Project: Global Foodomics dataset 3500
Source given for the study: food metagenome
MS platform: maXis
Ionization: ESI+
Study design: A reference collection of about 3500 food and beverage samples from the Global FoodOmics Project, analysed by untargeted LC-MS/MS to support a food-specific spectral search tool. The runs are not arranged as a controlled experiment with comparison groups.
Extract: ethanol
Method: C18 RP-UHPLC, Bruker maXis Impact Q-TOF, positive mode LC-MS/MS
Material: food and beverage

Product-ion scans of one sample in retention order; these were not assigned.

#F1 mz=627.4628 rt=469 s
MZ, Rel. Int.
624.0322, 100
625.0374, 18
542.0074, 12
541.0168, 12
275.2032, 11
627.4688, 8
477.9905, 7
219.1751, 7
135.0053, 6
479.9921, 6
335.2568, 5
560.0199, 5
625.2943, 5
623.0378, 4

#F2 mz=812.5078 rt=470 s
MZ, Rel. Int.
184.0727, 100
812.5110, 19
275.1971, 4

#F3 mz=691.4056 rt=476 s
MZ, Rel. Int.
691.4010, 100
519.2885, 10
335.2635, 6
107.0836, 5

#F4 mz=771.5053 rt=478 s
MZ, Rel. Int.
609.4493, 100
610.4544, 43
771.5082, 28
611.4536, 10
517.3993, 8
591.4443, 7
592.4467, 7
335.2537, 5
213.1609, 5
184.0748, 5
237.1658, 5
145.1022, 5
97.0298, 4
157.0992, 4
753.4878, 4
159.1153, 4
187.1461, 4
313.2643, 4
109.1003, 4
501.3609, 4

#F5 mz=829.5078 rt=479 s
MZ, Rel. Int.
829.5082, 100
535.2909, 22
536.2946, 8
184.0729, 5
275.2002, 4
691.4092, 4

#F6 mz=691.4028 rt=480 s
MZ, Rel. Int.
691.4024, 100
413.1785, 12
519.2997, 10
520.2933, 6
414.1855, 3
335.2634, 3
107.0845, 2
591.4493, 2

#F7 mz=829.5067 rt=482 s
MZ, Rel. Int.
829.5052, 100
184.0728, 16
535.2925, 8
551.2867, 7
459.2430, 6
719.4375, 6
335.2588, 5
211.0920, 5

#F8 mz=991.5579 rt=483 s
MZ, Rel. Int.
991.5610, 100
681.3508, 3

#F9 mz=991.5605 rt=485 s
MZ, Rel. Int.
991.5600, 100
377.2652, 2

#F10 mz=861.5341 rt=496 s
MZ, Rel. Int.
861.5294, 100
519.2989, 5

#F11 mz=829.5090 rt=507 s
MZ, Rel. Int.
829.5076, 100
827.4905, 25
519.2919, 11
184.0738, 8
333.2018, 6
551.2753, 5
336.2636, 3
335.2551, 3
520.3046, 3
350.2387, 3
331.2467, 3

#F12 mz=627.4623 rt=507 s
MZ, Rel. Int.
624.0339, 100
625.0367, 17
542.0106, 15
529.3831, 7
335.2540, 7
560.0212, 6
477.9924, 5
415.9759, 5
541.0129, 4
336.2603, 4
479.0045, 4
211.0959, 4
625.3124, 4
289.9416, 3
237.1140, 3

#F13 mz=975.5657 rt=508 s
MZ, Rel. Int.
975.5649, 100
681.3453, 6
697.3438, 3
682.3430, 2
813.5121, 1
698.3550, 1
127.0404, 1

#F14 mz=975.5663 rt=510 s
MZ, Rel. Int.
975.5650, 100
697.3379, 3
353.2672, 2
681.3422, 2
644.0061, 1
682.3497, 1
698.3447, 1
813.5087, 1
612.4698, 1
336.2605, 1
163.1479, 1

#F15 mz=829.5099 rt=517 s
MZ, Rel. Int.
829.5100, 100
519.2961, 9
184.0735, 8
826.4835, 6
551.2820, 6
827.4984, 4
329.1750, 3
137.0597, 3

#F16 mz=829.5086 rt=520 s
MZ, Rel. Int.
829.5072, 100
519.2897, 12
333.2067, 7
551.2881, 4
184.0753, 3
827.5071, 3
520.2922, 3

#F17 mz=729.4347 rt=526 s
MZ, Rel. Int.
277.1807, 100
613.4479, 63
278.1844, 26
614.4463, 24
249.1846, 24
137.0579, 20
615.4560, 13
231.1719, 9
337.2769, 6
351.2183, 6
109.0985, 5
184.0760, 5
111.0431, 5
203.1809, 5

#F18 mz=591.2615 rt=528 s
MZ, Rel. Int.
533.2546, 100
534.2598, 30
591.2618, 21
505.2249, 13
460.2237, 10
461.2296, 9
565.2791, 9
492.2482, 8
564.2316, 8
535.2603, 8
462.2357, 7
566.2824, 6
459.2224, 6
520.2449, 5
589.4131, 4
519.2554, 4
561.2584, 4
473.2307, 3
589.2488, 3
447.2255, 3
265.0993, 3
531.2415, 2

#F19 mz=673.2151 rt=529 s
MZ, Rel. Int.
561.2214, 100
562.2245, 45
539.2408, 35
605.2135, 16
540.2433, 15
606.2174, 9
595.1685, 8
637.2423, 6
564.2343, 5
563.2314, 5
596.1583, 4
541.2755, 3
575.4952, 3

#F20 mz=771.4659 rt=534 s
MZ, Rel. Int.
771.4686, 100
519.2954, 16
493.2421, 14
277.1854, 8
769.4152, 8
494.2512, 5
341.3052, 5
617.4764, 5
167.1064, 5

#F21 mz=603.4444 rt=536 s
MZ, Rel. Int.
603.4451, 100

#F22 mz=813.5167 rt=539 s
MZ, Rel. Int.
184.0731, 100
813.5133, 89
185.0745, 9
519.2895, 8
535.2914, 7
633.4470, 5
631.5717, 4
124.9974, 4
203.0278, 3

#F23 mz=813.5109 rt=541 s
MZ, Rel. Int.
813.5117, 100
184.0733, 72
519.2900, 10
207.9994, 4
535.2832, 4
267.1209, 3
520.2850, 3
633.4542, 3

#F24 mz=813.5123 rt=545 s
MZ, Rel. Int.
813.5117, 100
519.2947, 13
535.2893, 5
184.0732, 4
520.2974, 3
536.2911, 2
335.2582, 1
317.2076, 1
521.3066, 1

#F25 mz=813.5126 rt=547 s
MZ, Rel. Int.
813.5127, 100
535.2889, 11
519.2943, 9
184.0732, 6
536.2918, 4
520.2997, 3
335.2601, 1
537.2918, 1
317.2090, 1

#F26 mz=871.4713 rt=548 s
MZ, Rel. Int.
813.5106, 100
814.5118, 61
815.5189, 14
645.4634, 7
649.4457, 6
535.2982, 6
816.5148, 5
811.4323, 4

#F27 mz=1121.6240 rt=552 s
MZ, Rel. Int.
1121.6229, 100
843.3910, 2
844.4222, 1

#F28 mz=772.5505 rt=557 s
MZ, Rel. Int.
184.0730, 100
270.2414, 15
754.5384, 10
185.0779, 9
755.5529, 6
648.4965, 4
118.1192, 4
125.0017, 3
186.0763, 3

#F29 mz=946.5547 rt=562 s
MZ, Rel. Int.
946.5543, 100
667.3293, 25
681.3350, 15

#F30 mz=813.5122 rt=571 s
MZ, Rel. Int.
184.0738, 100
813.5072, 68
519.2932, 8
536.2886, 7
535.2958, 5
197.0791, 4
185.0739, 3
211.0890, 3
520.3002, 3
125.0002, 3
